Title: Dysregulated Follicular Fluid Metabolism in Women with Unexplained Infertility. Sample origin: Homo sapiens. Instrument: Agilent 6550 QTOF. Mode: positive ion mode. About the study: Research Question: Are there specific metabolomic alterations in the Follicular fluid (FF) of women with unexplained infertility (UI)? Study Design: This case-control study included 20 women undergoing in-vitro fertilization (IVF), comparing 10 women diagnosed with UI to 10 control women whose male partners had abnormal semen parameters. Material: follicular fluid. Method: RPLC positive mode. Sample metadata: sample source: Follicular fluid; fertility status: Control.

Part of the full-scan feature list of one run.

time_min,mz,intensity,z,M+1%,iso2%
3.90,233.1169,7.3e2,-,-,-
3.90,269.1330,7.1e2,-,-,-
3.90,268.1058,5.9e2,-,-,-
3.90,126.0568,5.6e2,-,-,-
3.90,272.1481,4.6e2,-,-,-
3.90,321.1448,4.2e2,-,-,-
3.90,241.1041,4.0e2,-,-,-
3.93,130.0852,4.4e3,-,-,-
3.93,164.1058,3.8e3,-,-,-
3.93,172.0963,3.8e3,-,-,-
3.93,191.0682,1.4e3,-,-,-
3.93,183.1133,1.4e3,-,-,-
3.93,189.1259,1.1e3,-,-,-
3.93,194.0794,1.1e3,-,-,-
3.93,167.0706,1.0e3,-,-,-
3.93,115.0738,9.9e2,-,-,-
3.93,207.1001,9.6e2,-,-,-
3.93,255.1588,7.9e2,-,-,-
3.93,407.1079,4.9e2,-,-,-
3.93,196.8631,4.6e2,-,-,-
3.93,230.1377,4.6e2,-,-,-
3.93,290.1227,3.7e2,-,-,-
3.93,141.1257,3.0e2,-,-,-
3.97,187.0935,2.5e3,-,-,-
3.97,376.2312,1.7e3,-,-,-
3.97,177.0997,1.6e3,-,-,-
3.97,200.0930,1.4e3,-,-,-
3.97,264.1337,1.0e3,-,-,-
3.97,161.0694,8.9e2,-,-,-
4.04,218.1373,1.0e4,-,-,-
4.04,218.1736,2.3e3,-,-,-
4.04,113.1063,1.6e3,-,-,-
4.04,305.1193,1.2e3,-,-,-
4.04,261.0843,1.2e3,-,-,-
4.04,278.0867,1.2e3,-,-,-
4.04,158.0203,1.1e3,-,-,-
4.04,244.1042,5.9e2,-,-,-
4.10,221.1125,7.6e3,-,-,-
4.10,317.1222,6.0e3,1,33,-
4.10,279.1549,3.3e3,-,-,-
